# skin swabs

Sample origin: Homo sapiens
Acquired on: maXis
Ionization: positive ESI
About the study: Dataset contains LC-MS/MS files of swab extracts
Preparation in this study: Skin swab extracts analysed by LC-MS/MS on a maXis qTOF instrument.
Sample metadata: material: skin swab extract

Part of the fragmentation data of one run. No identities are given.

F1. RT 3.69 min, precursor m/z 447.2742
80.055, 16
87.052, 16
89.059, 15
103.075, 22
115.074, 11
117.090, 19
131.067, 33
133.085, 100
174.121, 16
176.115, 17
177.111, 52
210.121, 19
214.068, 12
221.136, 41
229.151, 13
233.019, 17
239.124, 13
258.080, 16
327.215, 13
353.222, 11
353.983, 16
402.192, 12

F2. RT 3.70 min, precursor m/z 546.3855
103.075, 25
133.087, 16
147.103, 17
161.127, 16
177.110, 15
205.142, 27
226.935, 19
247.008, 15
249.156, 13
293.193, 21
331.204, 14
353.213, 18
367.267, 16
412.288, 16
484.592, 18
485.053, 15
499.308, 18
504.757, 14
529.367, 50
530.360, 16
537.971, 18
546.388, 100

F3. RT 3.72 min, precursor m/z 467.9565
89.036, 10
89.060, 43
95.052, 10
103.039, 11
131.069, 13
133.086, 100
133.120, 10
134.104, 12
146.096, 11
166.087, 10
177.110, 63
179.119, 8
199.125, 22
199.174, 8
221.135, 38
265.157, 13
265.186, 12
291.163, 10
309.190, 12
354.217, 9
453.280, 9
462.267, 9

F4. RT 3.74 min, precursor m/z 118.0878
100.111, 19
108.960, 11
118.086, 100

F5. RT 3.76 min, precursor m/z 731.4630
80.057, 52
133.085, 59
173.122, 39
175.096, 40
187.109, 42
210.126, 31
229.121, 36
230.152, 35
333.071, 34
346.198, 45
374.198, 40
625.357, 35
664.929, 30
682.877, 30
707.710, 39
714.813, 54
722.934, 54
726.656, 59
728.519, 44
729.074, 33
729.495, 39
731.456, 100

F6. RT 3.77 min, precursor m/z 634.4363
101.060, 9
103.082, 10
130.087, 8
161.122, 12
173.076, 11
184.105, 9
231.141, 9
249.166, 11
293.191, 9
381.807, 9
395.318, 8
428.174, 8
457.299, 9
516.296, 10
541.368, 8
545.358, 10
606.311, 14
617.408, 37
631.714, 9
632.422, 9
632.563, 9
634.434, 100

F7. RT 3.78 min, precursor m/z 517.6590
89.058, 70
89.085, 10
117.089, 16
124.082, 21
133.086, 100
155.096, 14
161.118, 11
177.110, 55
178.114, 14
221.141, 40
234.999, 12
254.137, 15
265.168, 19
266.167, 13
276.157, 14
353.232, 12
355.297, 10
398.257, 10
414.136, 12
441.275, 14
499.138, 10
506.324, 11

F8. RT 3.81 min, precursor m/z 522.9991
89.060, 96
102.068, 20
117.092, 9
124.082, 9
130.092, 10
131.072, 10
133.085, 100
146.090, 10
155.101, 8
177.112, 59
199.124, 14
221.141, 44
222.145, 11
243.153, 7
276.164, 7
277.096, 9
283.170, 6
309.189, 7
314.870, 6
371.211, 8
519.520, 8
521.339, 9

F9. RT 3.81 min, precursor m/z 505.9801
89.060, 35
103.040, 19
133.084, 100
134.091, 14
146.945, 22
175.098, 28
177.115, 50
204.938, 21
211.117, 22
244.112, 14
255.137, 16
268.122, 14
271.952, 20
298.154, 14
309.187, 15
343.185, 14
353.229, 33
393.215, 13
408.245, 12
463.262, 14
488.200, 13
504.298, 16

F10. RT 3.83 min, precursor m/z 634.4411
85.028, 58
127.072, 48
129.060, 55
133.084, 100
142.942, 63
147.115, 60
163.062, 51
201.054, 47
222.144, 56
247.893, 47
273.094, 46
307.164, 49
348.183, 51
354.127, 80
385.053, 54
388.183, 63
525.291, 47
539.179, 54
542.238, 41
551.740, 48
617.299, 50
632.387, 52

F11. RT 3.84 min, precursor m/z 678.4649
132.104, 25
133.084, 25
134.089, 17
166.924, 18
173.113, 21
296.191, 17
298.180, 17
360.164, 28
375.198, 23
437.475, 30
468.923, 21
471.751, 26
483.320, 20
548.149, 18
562.969, 19
598.331, 20
638.937, 20
655.749, 17
661.274, 23
676.090, 29
676.460, 63
678.463, 100

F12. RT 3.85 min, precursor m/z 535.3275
89.061, 57
110.070, 15
111.076, 18
131.069, 30
133.087, 100
135.087, 20
147.099, 15
155.099, 25
175.089, 21
177.113, 48
185.114, 14
228.129, 17
229.122, 15
239.159, 16
244.151, 17
265.133, 19
265.166, 28
340.020, 19
371.226, 14
399.136, 16
480.570, 19
524.272, 15

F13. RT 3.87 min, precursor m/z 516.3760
117.055, 27
124.081, 42
131.067, 34
163.076, 22
186.097, 21
188.098, 25
219.161, 27
228.117, 43
266.160, 27
292.010, 29
298.134, 19
302.931, 21
335.020, 21
363.895, 24
383.263, 32
423.297, 22
425.222, 39
453.126, 29
499.349, 51
500.349, 49
514.359, 45
516.375, 100

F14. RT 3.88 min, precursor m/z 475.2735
89.062, 19
102.062, 25
133.091, 28
147.101, 25
160.049, 27
177.125, 25
193.049, 69
205.015, 33
214.071, 17
219.122, 30
237.078, 100
238.076, 20
254.172, 20
358.659, 20
392.181, 18
413.162, 23
429.166, 23
437.167, 24
455.263, 19
466.756, 19
467.770, 23
469.736, 26

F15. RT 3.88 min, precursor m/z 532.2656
85.026, 81
109.099, 35
121.099, 26
129.054, 92
133.090, 31
145.046, 56
147.063, 56
177.116, 33
183.118, 28
185.050, 32
253.197, 70
271.201, 31
272.214, 32
309.132, 26
355.268, 38
390.110, 31
431.314, 100
432.319, 49
435.271, 28
497.948, 28
498.206, 30
514.330, 47

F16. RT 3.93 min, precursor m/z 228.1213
141.956, 76
193.087, 100
195.110, 67
211.133, 16

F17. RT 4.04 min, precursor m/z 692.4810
117.056, 12
133.084, 30
147.102, 22
187.129, 14
208.109, 13
217.129, 17
254.149, 20
261.133, 12
298.075, 13
333.012, 19
338.243, 17
363.161, 12
382.988, 12
383.196, 13
393.206, 13
408.236, 23
455.398, 16
644.596, 12
670.443, 14
687.895, 28
690.438, 14
692.483, 100

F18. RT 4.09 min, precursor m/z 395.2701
101.064, 31
118.084, 100
118.103, 47
119.093, 26
180.931, 16
184.979, 16
235.137, 17
255.123, 16
278.191, 18
279.189, 8
316.115, 20
330.166, 12
330.203, 11
331.173, 11
350.126, 16
350.174, 27
350.244, 8
353.167, 8
363.103, 10
371.085, 17
393.207, 16
393.291, 18

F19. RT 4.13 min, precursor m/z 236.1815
99.120, 21
120.066, 36
135.071, 5
166.092, 37
171.119, 100
183.181, 45
209.080, 32
211.924, 29
217.086, 35
217.139, 34
219.170, 29
226.214, 24

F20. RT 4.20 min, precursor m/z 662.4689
89.057, 12
97.064, 11
103.042, 16
131.102, 9
147.106, 16
155.103, 12
168.106, 19
193.053, 11
218.172, 10
221.136, 12
250.000, 11
307.042, 17
365.275, 10
474.181, 10
481.256, 11
494.216, 10
547.272, 10
585.318, 12
622.025, 12
645.438, 35
654.147, 22
662.463, 100

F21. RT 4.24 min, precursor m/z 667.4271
152.057, 4
164.916, 6
177.110, 10
211.022, 5
222.143, 5
287.947, 6
290.931, 7
309.148, 4
322.084, 5
330.052, 5
353.211, 5
390.010, 4
411.101, 5
416.131, 5
493.170, 5
531.345, 5
552.350, 5
577.951, 7
588.952, 5
622.034, 44
623.033, 5
667.418, 100

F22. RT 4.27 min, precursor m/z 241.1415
170.905, 1
241.140, 100

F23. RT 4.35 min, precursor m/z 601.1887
89.062, 32
124.083, 12
133.087, 17
146.095, 10
166.090, 15
177.114, 25
190.118, 9
193.051, 13
199.120, 12
244.092, 11
287.159, 9
316.146, 8
350.176, 10
385.093, 9
398.233, 9
425.290, 10
485.290, 10
495.704, 8
552.037, 11
598.266, 9
599.136, 11
601.188, 100

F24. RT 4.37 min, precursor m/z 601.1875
89.065, 40
131.068, 23
133.086, 100
177.115, 70
193.057, 22
195.172, 32
221.138, 65
232.128, 29
235.223, 22
306.766, 26
315.280, 21
327.201, 52
397.232, 23
450.985, 30
451.272, 21
454.283, 28
485.131, 22
528.210, 25
554.016, 22
567.228, 24
595.664, 32
601.190, 81

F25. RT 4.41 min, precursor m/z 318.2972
109.099, 5
121.065, 4
175.110, 4
197.137, 6
198.099, 5
255.162, 7
272.202, 9
273.210, 7
276.075, 12
277.165, 8
277.185, 4
281.039, 8
301.216, 5
302.229, 3
303.163, 7
303.225, 6
318.300, 100

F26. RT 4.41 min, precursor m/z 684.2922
193.050, 51
226.831, 19
228.119, 39
237.068, 22
337.164, 24
382.050, 32
385.088, 71
386.091, 61
429.116, 27
539.264, 24
543.874, 28
666.828, 29
667.247, 59
668.281, 28
674.824, 28
675.362, 22
681.371, 22
681.435, 100
682.259, 29
682.302, 36
682.426, 27
682.464, 43

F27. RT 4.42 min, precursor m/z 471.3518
104.998, 41
105.046, 74
121.026, 35
163.073, 65
171.108, 87
172.123, 35
191.109, 57
194.055, 39
195.123, 41
209.128, 39
226.212, 100
247.095, 36
268.200, 50
297.015, 45
327.203, 42
343.059, 50
352.304, 41
385.184, 39
414.195, 36
431.983, 57
435.971, 50
451.205, 36

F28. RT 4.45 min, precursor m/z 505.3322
133.084, 24
175.087, 11
187.054, 9
193.045, 11
221.128, 8
228.125, 8
231.138, 9
242.008, 7
249.145, 7
252.168, 11
265.164, 8
272.241, 7
284.152, 11
298.041, 10
317.237, 9
340.835, 8
440.353, 8
447.293, 8
457.194, 7
464.173, 8
469.235, 9
505.327, 100

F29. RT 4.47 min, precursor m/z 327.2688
159.138, 100
172.867, 52
184.833, 59
225.857, 47
238.817, 15
254.994, 53
263.873, 48
264.869, 80
266.255, 46
285.275, 61
293.218, 74

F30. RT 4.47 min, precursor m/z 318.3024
85.102, 4
175.094, 5
185.137, 4
195.124, 5
207.019, 4
217.167, 4
239.145, 5
243.041, 4
243.200, 4
245.228, 5
253.191, 6
254.877, 4
255.206, 24
271.174, 4
273.216, 6
274.267, 6
299.198, 14
301.215, 7
302.235, 4
315.214, 5
316.286, 5
318.300, 100

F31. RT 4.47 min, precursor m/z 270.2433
129.096, 25
186.068, 18
187.006, 18
189.122, 22
222.854, 24
235.173, 27
253.190, 15
270.241, 100

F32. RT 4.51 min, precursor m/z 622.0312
87.028, 6
99.084, 5
102.068, 5
226.230, 5
230.024, 4
247.937, 4
248.911, 5
287.264, 11
291.906, 5
291.941, 9
337.138, 4
393.188, 4
393.976, 5
397.306, 4
414.235, 5
477.989, 9
539.996, 4
550.057, 5
558.020, 6
561.410, 5
620.417, 5
622.025, 100

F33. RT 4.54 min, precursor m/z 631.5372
177.109, 1
193.057, 1
203.136, 1
226.215, 65
227.220, 8
228.219, 2
270.242, 7
271.242, 1
287.268, 100
288.270, 22
345.273, 9
346.272, 1

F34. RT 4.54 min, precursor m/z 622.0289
113.093, 5
177.112, 11
193.048, 15
229.926, 5
287.268, 8
287.938, 4
301.248, 5
325.127, 4
338.219, 4
346.280, 4
366.257, 4
371.963, 4
393.012, 4
393.973, 5
463.288, 4
477.985, 5
539.941, 4
540.011, 5
582.859, 4
620.308, 6
620.388, 5
622.030, 100

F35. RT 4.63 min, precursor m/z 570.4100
89.061, 3
126.053, 4
176.123, 3
177.112, 5
207.145, 3
240.231, 10
262.210, 7
281.097, 5
284.116, 3
291.090, 3
304.239, 4
305.150, 3
307.270, 7
308.271, 6
321.291, 3
360.252, 4
365.273, 100
366.276, 21
367.281, 4
369.150, 3
398.235, 3
468.764, 6

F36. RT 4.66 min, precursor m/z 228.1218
90.974, 10
101.939, 16
145.924, 2
157.100, 9
183.137, 11
186.951, 7
187.954, 10
209.172, 13
228.124, 100

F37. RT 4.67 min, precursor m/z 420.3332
133.086, 5
146.076, 12
149.090, 5
174.096, 8
206.140, 9
221.137, 4
233.165, 6
237.111, 4
252.152, 11
270.243, 7
288.247, 7
296.129, 6
298.235, 5
306.230, 5
313.208, 7
330.301, 5
363.268, 2
397.135, 4
397.217, 4
400.854, 5
418.156, 5
420.335, 100

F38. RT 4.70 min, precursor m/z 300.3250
95.084, 5
133.103, 3
160.108, 4
183.178, 3
213.040, 2
239.194, 2
239.237, 3
240.231, 100
240.304, 4
240.798, 1
240.923, 1
241.240, 9
242.103, 2
243.111, 1
247.170, 4
255.211, 2
256.210, 2
261.183, 3
265.180, 3
285.178, 5
300.324, 16

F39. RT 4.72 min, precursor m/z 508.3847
103.078, 4
115.076, 3
133.083, 7
134.095, 4
221.139, 3
249.176, 3
252.181, 3
268.229, 4
270.241, 9
271.254, 4
283.184, 3
288.255, 3
294.185, 8
303.098, 3
325.127, 6
353.248, 4
459.298, 4
462.561, 4
464.355, 5
505.306, 5
506.308, 7
508.382, 100

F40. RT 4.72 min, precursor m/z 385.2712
101.096, 7
136.920, 9
164.917, 6
207.098, 13
226.215, 100
227.222, 14
233.118, 6
243.022, 6
250.798, 5
257.129, 5
263.161, 7
266.140, 10
287.194, 5
290.240, 6
299.920, 6
303.103, 6
322.876, 7
325.228, 8
343.226, 5
348.184, 5
356.151, 7
383.313, 7

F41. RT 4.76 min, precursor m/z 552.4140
103.082, 8
163.112, 8
171.140, 9
205.142, 9
228.115, 15
235.165, 7
237.080, 7
270.879, 7
271.244, 10
277.152, 7
315.703, 7
338.209, 10
385.224, 7
469.140, 10
509.261, 8
510.372, 7
531.048, 8
545.335, 11
549.319, 12
550.286, 7
550.320, 9
552.409, 100

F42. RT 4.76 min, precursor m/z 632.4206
87.048, 18
133.089, 20
171.136, 100
174.075, 17
217.099, 18
254.122, 22
286.142, 18
307.114, 38
319.031, 17
335.243, 18
341.060, 20
385.096, 18
418.349, 34
420.352, 17
424.054, 21
478.099, 21
498.244, 22
554.432, 32
564.438, 18
615.392, 47
616.392, 22
632.427, 92

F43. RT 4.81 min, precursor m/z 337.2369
123.119, 20
124.124, 11
161.136, 15
173.135, 17
175.150, 15
179.103, 11
193.121, 38
245.228, 100
246.229, 23
255.208, 34
257.224, 12
271.207, 24
273.220, 92
274.223, 19
275.128, 10
291.232, 74
301.212, 62
302.227, 15
317.205, 15
319.223, 50
320.230, 15
323.211, 12

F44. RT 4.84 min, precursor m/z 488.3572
133.087, 28
159.124, 25
164.103, 20
199.097, 20
214.030, 24
226.211, 20
261.161, 21
283.111, 26
291.152, 28
294.230, 27
299.060, 17
319.158, 19
320.167, 100
338.257, 19
357.198, 23
399.048, 14
400.308, 34
401.295, 28
404.700, 15
419.225, 18
454.072, 17
488.353, 75

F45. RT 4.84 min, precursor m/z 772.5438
102.051, 15
149.021, 12
177.109, 19
199.107, 10
206.061, 14
209.107, 10
219.124, 15
237.059, 14
265.163, 12
295.213, 10
318.766, 11
359.206, 10
388.120, 9
419.357, 12
440.197, 12
482.225, 11
615.811, 10
721.650, 14
728.076, 12
764.420, 11
769.455, 100
770.455, 73

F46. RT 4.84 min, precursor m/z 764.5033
122.089, 35
129.099, 35
133.096, 28
171.136, 100
206.055, 30
226.158, 41
264.166, 29
270.043, 33
294.242, 30
309.211, 35
330.271, 32
370.228, 29
405.232, 30
419.179, 35
445.233, 29
473.251, 32
554.336, 27
565.241, 40
620.081, 29
658.740, 32
762.392, 38
764.500, 90

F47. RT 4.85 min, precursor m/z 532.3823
133.088, 8
177.112, 7
181.084, 5
195.124, 5
212.234, 5
243.120, 19
244.118, 13
245.136, 7
272.153, 6
288.140, 8
325.191, 6
346.184, 5
363.182, 8
364.194, 83
365.196, 18
399.292, 9
400.312, 14
443.329, 11
444.322, 20
445.332, 9
529.241, 6
532.380, 100

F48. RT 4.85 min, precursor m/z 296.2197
83.055, 15
97.099, 11
121.101, 10
151.111, 12
221.184, 12
226.219, 5
245.142, 7
260.239, 7
262.280, 1
277.213, 10
279.098, 7
279.225, 10
280.161, 4
280.265, 24
294.238, 14
296.219, 100

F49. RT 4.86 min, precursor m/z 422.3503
130.115, 10
209.081, 28
226.209, 20
242.247, 68
247.151, 26
251.161, 26
268.162, 8
269.317, 5
271.242, 29
272.249, 18
273.773, 18
274.114, 13
343.248, 15
374.329, 15
390.315, 17
403.311, 15
404.214, 6
405.161, 19
419.771, 20
420.314, 12
422.344, 100

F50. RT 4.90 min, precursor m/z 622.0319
133.083, 8
198.092, 4
221.136, 6
228.122, 8
243.117, 9
272.144, 5
273.145, 4
287.145, 18
288.142, 9
331.175, 7
400.296, 5
443.327, 4
444.325, 11
451.239, 13
452.244, 54
453.247, 12
455.999, 4
488.352, 9
489.356, 4
540.006, 8
620.434, 67
622.028, 100

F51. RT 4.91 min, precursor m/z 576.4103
101.059, 39
130.088, 36
133.082, 25
140.081, 29
178.116, 32
224.909, 31
243.118, 31
248.065, 31
258.124, 25
287.138, 70
311.183, 25
331.171, 76
382.384, 27
394.711, 27
400.307, 29
408.103, 29
408.225, 100
442.813, 25
488.363, 40
517.168, 29
531.241, 26
532.400, 41

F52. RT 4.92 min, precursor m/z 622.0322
133.084, 6
193.033, 6
193.050, 8
235.166, 5
243.115, 6
244.131, 6
248.104, 7
290.927, 6
331.169, 5
333.959, 5
375.178, 8
400.300, 9
444.326, 24
451.240, 9
452.245, 27
453.254, 6
492.743, 5
540.016, 5
558.037, 6
598.642, 5
620.435, 35
622.027, 100

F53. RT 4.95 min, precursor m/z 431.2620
130.006, 12
131.080, 11
213.072, 7
213.206, 6
225.026, 10
225.083, 7
228.121, 20
228.197, 8
229.131, 7
238.896, 8
272.168, 6
299.209, 8
302.090, 9
305.096, 14
323.107, 9
378.257, 13
381.701, 7
385.356, 8
418.149, 11
429.164, 8
429.344, 9
431.262, 100

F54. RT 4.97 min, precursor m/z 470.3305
133.083, 6
153.124, 8
170.211, 4
171.138, 100
172.142, 14
177.119, 9
209.121, 6
273.178, 5
308.843, 7
316.316, 6
371.032, 4
414.116, 4
425.264, 4
430.046, 4
435.334, 4
449.241, 6
453.304, 40
454.316, 8
460.820, 6
468.276, 7
468.669, 4
470.324, 40

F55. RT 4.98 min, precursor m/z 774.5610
133.083, 1
149.025, 1
190.117, 1
226.252, 2
263.062, 1
285.850, 1
308.202, 1
324.744, 1
352.238, 2
366.254, 1
396.265, 1
418.342, 2
430.357, 1
462.372, 5
506.402, 5
507.408, 1
508.405, 1
550.433, 4
602.386, 1
606.369, 2
607.387, 1
774.555, 100

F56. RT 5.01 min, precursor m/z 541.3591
171.137, 100
172.122, 4
172.143, 11
175.147, 6
177.108, 6
215.172, 5
229.105, 4
267.096, 4
281.105, 5
305.224, 5
308.120, 6
349.183, 4
362.279, 4
419.245, 4
442.252, 6
447.273, 5
481.290, 4
490.404, 4
501.045, 4
503.282, 5
538.438, 14
539.430, 10

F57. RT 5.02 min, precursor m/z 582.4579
133.087, 19
137.055, 10
161.077, 11
171.137, 99
177.113, 10
212.240, 22
256.090, 13
278.847, 12
284.186, 11
301.201, 12
360.218, 15
364.929, 15
376.221, 15
391.287, 11
428.109, 12
475.251, 12
527.204, 11
561.213, 14
579.324, 11
580.265, 15
580.390, 13
582.460, 100

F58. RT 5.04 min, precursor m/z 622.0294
76.072, 3
123.115, 3
225.932, 3
228.125, 3
228.913, 3
287.951, 4
289.167, 3
289.966, 3
297.210, 3
304.297, 4
331.954, 7
341.206, 3
349.964, 5
357.195, 4
373.968, 4
407.186, 3
433.986, 3
475.983, 3
477.990, 5
540.021, 13
558.052, 5
622.028, 100

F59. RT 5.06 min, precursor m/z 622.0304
117.091, 4
177.110, 4
227.923, 4
228.126, 10
246.917, 4
247.933, 4
254.926, 5
269.937, 5
287.949, 4
287.974, 4
289.188, 6
294.938, 4
311.981, 4
331.949, 5
357.197, 4
375.218, 5
393.972, 7
413.981, 4
431.977, 4
477.020, 4
540.005, 17
622.024, 100

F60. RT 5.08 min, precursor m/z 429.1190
176.048, 5
180.055, 6
193.041, 10
237.077, 8
238.080, 6
254.245, 73
255.257, 14
269.182, 5
298.277, 7
310.343, 6
312.253, 14
323.132, 5
341.063, 14
346.141, 6
359.083, 7
360.085, 6
382.152, 6
385.090, 45
386.101, 15
403.106, 7
411.355, 7
429.117, 100

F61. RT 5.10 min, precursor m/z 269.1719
140.021, 13
173.002, 13
173.136, 13
206.194, 10
210.155, 12
213.130, 9
228.121, 5
234.155, 6
239.128, 5
251.154, 11
265.119, 5
269.168, 100

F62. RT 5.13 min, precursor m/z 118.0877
100.111, 12
118.087, 100

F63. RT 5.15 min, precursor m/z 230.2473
229.072, 7
229.122, 11
229.174, 9
229.268, 36
230.246, 100
